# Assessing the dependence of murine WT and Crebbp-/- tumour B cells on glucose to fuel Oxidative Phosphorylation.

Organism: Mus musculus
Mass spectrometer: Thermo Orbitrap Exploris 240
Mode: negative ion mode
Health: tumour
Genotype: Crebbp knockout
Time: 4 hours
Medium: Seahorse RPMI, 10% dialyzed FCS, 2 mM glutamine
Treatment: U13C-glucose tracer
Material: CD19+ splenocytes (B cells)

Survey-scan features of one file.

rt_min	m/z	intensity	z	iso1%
6.63	785.004	9.6e4	-	-
6.63	498.325	6.1e4	-	-
6.63	98.969	4.4e4	-	-
6.63	659.057	3.6e4	-	-
6.64	198.954	5.5e5	-	-
6.64	836.009	9.8e4	1	79
6.64	785.668	6.2e4	-	-
6.64	676.999	6.1e4	-	-
6.64	464.986	5.8e4	-	-
6.64	803.337	5.4e4	-	-
6.64	517.989	5.2e4	-	-
6.64	782.340	5.1e4	-	-
6.64	640.998	4.2e4	-	-
6.64	804.668	4.0e4	-	-
6.64	659.997	3.7e4	-	-
6.66	802.671	7.7e4	-	-
6.66	835.344	7.5e4	-	-
6.66	802.005	5.8e4	-	-
6.66	250.976	4.7e4	-	-
6.66	410.984	4.2e4	-	-
6.66	621.999	3.9e4	-	-
6.67	216.018	3.7e5	-	-
6.67	211.001	1.9e5	-	-
6.67	695.999	1.1e5	-	-
6.67	356.983	8.3e4	-	-
6.67	248.979	6.6e4	-	-
6.67	99.970	6.2e4	-	-
6.67	303.980	5.9e4	-	-
6.67	787.000	5.5e4	-	-
6.67	96.972	5.0e4	-	-
6.67	331.480	4.8e4	-	-
6.67	821.004	4.3e4	-	-
6.67	676.333	3.9e4	-	-
6.69	695.333	1.6e5	-	-
6.69	838.006	1.5e5	1	54
6.69	197.958	1.4e5	-	-
6.69	696.664	1.0e5	-	-
6.69	213.008	9.9e4	-	-
6.69	286.880	8.2e4	-	-
6.69	164.039	7.8e4	-	-
